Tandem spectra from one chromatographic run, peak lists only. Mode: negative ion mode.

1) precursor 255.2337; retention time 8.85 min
{"peakList": [[255.234, 100]]}

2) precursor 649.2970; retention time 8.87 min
{"peakList": [[126.905, 100], [253.083, 22]]}

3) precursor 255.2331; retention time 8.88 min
{"peakList": [[154.947, 2], [255.233, 100]]}

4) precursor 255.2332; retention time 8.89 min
{"peakList": [[255.233, 100]]}

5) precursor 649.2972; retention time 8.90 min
{"peakList": [[126.904, 100]]}

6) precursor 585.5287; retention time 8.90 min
{"peakList": [[255.233, 100], [256.236, 12]]}

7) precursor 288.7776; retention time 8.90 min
{"peakList": [[126.905, 100]]}

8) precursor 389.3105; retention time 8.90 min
{"peakList": [[329.288, 100]]}

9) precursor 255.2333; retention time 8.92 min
{"peakList": [[237.222, 1], [255.233, 100]]}

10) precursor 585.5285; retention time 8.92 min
{"peakList": [[255.233, 100], [256.237, 15]]}

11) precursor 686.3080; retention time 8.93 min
{"peakList": [[126.905, 100], [255.235, 11], [305.001, 15], [312.293, 14], [641.575, 29], [642.550, 11]]}

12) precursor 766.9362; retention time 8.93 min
{"peakList": [[126.905, 100]]}

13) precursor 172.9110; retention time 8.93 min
{"peakList": [[173.112, 100]]}

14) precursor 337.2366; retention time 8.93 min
{"peakList": [[255.234, 100]]}

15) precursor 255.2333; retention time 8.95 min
{"peakList": [[237.221, 1], [255.233, 100]]}

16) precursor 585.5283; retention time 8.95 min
{"peakList": [[255.233, 100], [256.237, 15]]}

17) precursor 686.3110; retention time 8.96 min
{"peakList": [[126.904, 100], [641.571, 29]]}

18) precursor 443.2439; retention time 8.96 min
{"peakList": [[112.987, 100], [126.905, 65]]}

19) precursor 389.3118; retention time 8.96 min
{"peakList": [[329.289, 100]]}

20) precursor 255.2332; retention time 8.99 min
{"peakList": [[237.224, 1], [255.233, 100]]}

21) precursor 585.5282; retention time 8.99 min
{"peakList": [[255.233, 100], [256.237, 13]]}

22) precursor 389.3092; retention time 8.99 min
{"peakList": [[329.287, 100]]}

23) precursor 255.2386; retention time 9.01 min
{"peakList": [[237.223, 100]]}

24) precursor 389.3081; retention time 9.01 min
{"peakList": [[329.286, 100]]}

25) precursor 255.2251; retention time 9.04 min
{"peakList": [[255.233, 100], [256.237, 16], [257.239, 1]]}

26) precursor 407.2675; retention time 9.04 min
{"peakList": [[126.904, 8], [387.274, 8], [388.216, 9], [389.254, 100], [390.258, 53], [391.255, 13], [407.262, 55]]}

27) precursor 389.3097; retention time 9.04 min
{"peakList": [[329.290, 100]]}

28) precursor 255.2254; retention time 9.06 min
{"peakList": [[255.233, 100], [256.236, 17], [257.237, 2]]}

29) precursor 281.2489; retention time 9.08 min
{"peakList": [[281.249, 100]]}

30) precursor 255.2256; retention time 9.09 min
{"peakList": [[237.223, 100], [253.219, 95]]}

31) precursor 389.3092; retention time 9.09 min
{"peakList": [[329.285, 100]]}

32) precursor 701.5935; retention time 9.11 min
{"peakList": [[126.905, 46], [312.290, 44], [641.572, 100], [642.575, 76], [642.602, 11], [643.571, 21], [644.581, 9], [655.415, 18], [656.425, 25], [657.438, 9]]}

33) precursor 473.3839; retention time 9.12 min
{"peakList": [[473.385, 100]]}

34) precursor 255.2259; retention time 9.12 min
{"peakList": [[237.226, 100]]}

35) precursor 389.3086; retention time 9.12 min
{"peakList": [[244.208, 71], [329.289, 100]]}

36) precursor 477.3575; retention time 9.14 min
{"peakList": [[126.907, 100]]}

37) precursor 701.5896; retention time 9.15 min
{"peakList": [[126.905, 56], [281.252, 21], [293.179, 10], [309.127, 8], [312.289, 30], [641.573, 99], [642.577, 55], [643.577, 23], [655.421, 100], [656.429, 32]]}

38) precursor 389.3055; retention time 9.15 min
{"peakList": [[329.291, 100]]}

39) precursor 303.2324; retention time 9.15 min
{"peakList": [[219.086, 8], [256.236, 14], [303.234, 100]]}

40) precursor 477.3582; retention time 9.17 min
{"peakList": [[124.925, 100]]}

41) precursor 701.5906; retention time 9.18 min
{"peakList": [[126.904, 54], [312.290, 32], [496.274, 6], [513.421, 6], [641.573, 100], [642.577, 43], [643.575, 22], [655.422, 45], [656.426, 16], [657.433, 6]]}

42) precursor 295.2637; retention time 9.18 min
{"peakList": [[295.264, 100]]}

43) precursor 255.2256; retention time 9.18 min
{"peakList": [[255.233, 100]]}

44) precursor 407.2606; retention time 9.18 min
{"peakList": [[126.905, 9], [389.255, 100], [390.254, 21], [407.265, 15]]}

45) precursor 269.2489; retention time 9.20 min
{"peakList": [[269.249, 100]]}

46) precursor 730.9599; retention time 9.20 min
{"peakList": [[126.905, 100]]}

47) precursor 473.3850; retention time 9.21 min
{"peakList": [[457.353, 17], [473.385, 100]]}

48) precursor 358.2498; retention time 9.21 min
{"peakList": [[123.056, 100], [259.185, 61], [299.048, 37]]}

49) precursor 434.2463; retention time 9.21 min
{"peakList": [[113.062, 88], [269.248, 100]]}

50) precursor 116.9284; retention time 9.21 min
{"peakList": [[100.926, 100], [116.928, 98]]}

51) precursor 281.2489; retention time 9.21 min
{"peakList": [[281.249, 100]]}

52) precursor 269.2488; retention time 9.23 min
{"peakList": [[269.249, 100]]}

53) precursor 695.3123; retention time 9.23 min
{"peakList": [[126.885, 3], [126.905, 17], [286.734, 3], [695.312, 100]]}

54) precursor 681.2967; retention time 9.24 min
{"peakList": [[126.905, 100], [681.298, 55]]}

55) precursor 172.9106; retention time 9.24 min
{"peakList": [[108.045, 67], [154.949, 100]]}

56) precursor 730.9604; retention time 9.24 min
{"peakList": [[126.905, 100], [255.233, 6]]}

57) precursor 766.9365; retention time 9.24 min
{"peakList": [[126.905, 100]]}

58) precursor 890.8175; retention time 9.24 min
{"peakList": [[126.905, 100], [255.233, 4], [288.780, 3]]}

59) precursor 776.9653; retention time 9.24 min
{"peakList": [[126.905, 100], [172.911, 9]]}

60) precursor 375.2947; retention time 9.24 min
{"peakList": [[281.251, 100]]}

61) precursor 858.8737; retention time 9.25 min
{"peakList": [[126.905, 100]]}

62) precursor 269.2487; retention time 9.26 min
{"peakList": [[143.431, 2], [269.249, 100]]}

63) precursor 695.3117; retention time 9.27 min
{"peakList": [[126.906, 14], [447.130, 3], [695.312, 100]]}

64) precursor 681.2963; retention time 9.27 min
{"peakList": [[126.904, 100], [447.116, 10], [681.295, 49]]}

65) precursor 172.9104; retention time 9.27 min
{"peakList": [[154.947, 100]]}

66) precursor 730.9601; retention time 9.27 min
{"peakList": [[126.905, 100], [255.232, 3]]}

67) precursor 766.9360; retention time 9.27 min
{"peakList": [[126.905, 100]]}

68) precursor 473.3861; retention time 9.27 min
{"peakList": [[219.088, 30], [473.382, 100]]}

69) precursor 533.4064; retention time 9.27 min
{"peakList": [[126.905, 20], [466.313, 5], [473.386, 100], [474.386, 37], [475.383, 9]]}

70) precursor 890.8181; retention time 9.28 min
{"peakList": [[100.933, 3], [126.905, 100], [255.234, 7], [288.780, 3]]}

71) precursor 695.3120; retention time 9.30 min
{"peakList": [[126.905, 31], [695.313, 100]]}

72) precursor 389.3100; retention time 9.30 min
{"peakList": [[329.288, 100]]}

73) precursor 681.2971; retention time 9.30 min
{"peakList": [[121.480, 6], [126.906, 100], [681.296, 13]]}

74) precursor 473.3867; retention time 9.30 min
{"peakList": [[286.780, 15], [387.278, 20], [473.382, 100]]}

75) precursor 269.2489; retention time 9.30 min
{"peakList": [[269.249, 100]]}

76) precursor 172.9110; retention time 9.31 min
{"peakList": [[136.937, 100], [154.947, 89]]}

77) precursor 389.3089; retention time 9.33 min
{"peakList": [[329.288, 100]]}

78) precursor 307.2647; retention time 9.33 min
{"peakList": [[220.087, 65], [307.267, 100]]}

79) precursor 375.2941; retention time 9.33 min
{"peakList": [[281.249, 100]]}

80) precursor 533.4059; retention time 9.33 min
{"peakList": [[126.904, 30], [127.003, 5], [389.262, 6], [473.386, 100], [474.388, 36], [475.390, 5]]}

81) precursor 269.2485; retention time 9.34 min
{"peakList": [[269.249, 100]]}

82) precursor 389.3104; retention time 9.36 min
{"peakList": [[329.290, 100]]}

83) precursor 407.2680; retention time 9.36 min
{"peakList": [[389.255, 100], [390.243, 11], [390.258, 26]]}

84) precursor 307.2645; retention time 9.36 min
{"peakList": [[307.265, 100]]}

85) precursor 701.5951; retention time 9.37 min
{"peakList": [[126.905, 18], [312.291, 17], [313.300, 6], [641.574, 100], [642.577, 49], [643.570, 13]]}

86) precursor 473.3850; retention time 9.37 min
{"peakList": [[219.092, 21], [259.763, 23], [387.279, 32], [473.389, 100]]}

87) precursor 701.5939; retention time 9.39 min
{"peakList": [[126.905, 28], [312.291, 5], [313.293, 4], [641.572, 100], [642.575, 38], [643.572, 15]]}

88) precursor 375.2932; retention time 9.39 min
{"peakList": [[281.252, 100]]}

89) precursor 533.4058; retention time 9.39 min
{"peakList": [[101.059, 4], [126.906, 29], [219.086, 3], [319.188, 4], [473.385, 100], [474.388, 36], [475.386, 6]]}

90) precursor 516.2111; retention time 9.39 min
{"peakList": [[108.902, 5], [126.905, 100], [162.878, 5]]}

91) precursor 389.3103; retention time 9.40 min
{"peakList": [[329.287, 100], [343.250, 39]]}

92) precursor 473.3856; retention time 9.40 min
{"peakList": [[219.089, 17], [473.384, 100]]}

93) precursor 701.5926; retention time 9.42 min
{"peakList": [[126.905, 36], [312.293, 3], [641.572, 100], [642.574, 46], [643.574, 11]]}

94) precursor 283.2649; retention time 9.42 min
{"peakList": [[221.067, 29], [264.241, 29], [283.262, 100]]}

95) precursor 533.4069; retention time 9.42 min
{"peakList": [[126.905, 25], [192.067, 7], [473.384, 100], [474.386, 34], [475.380, 9]]}

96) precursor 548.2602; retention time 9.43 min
{"peakList": [[126.905, 100], [172.846, 77]]}

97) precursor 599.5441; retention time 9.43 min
{"peakList": [[126.904, 13], [269.249, 100], [270.252, 17]]}

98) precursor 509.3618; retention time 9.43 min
{"peakList": [[126.904, 100], [255.224, 28]]}

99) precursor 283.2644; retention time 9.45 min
{"peakList": [[282.252, 50], [283.265, 100]]}

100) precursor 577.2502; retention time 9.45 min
{"peakList": [[126.905, 100], [269.246, 5]]}

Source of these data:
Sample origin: Asparagopsis taxiformis
MS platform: Bruker timsTOF
This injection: material: gametophyte thalli; sampling year: 2022; time: Summer; sample source: sample
Study: Seasonal Signatures in Asparagopsis taxiformis (Rhodophyta) Holobiont: Linking Epiphytic Microbial Communities, Metabolite Profiles, and Bioactivity
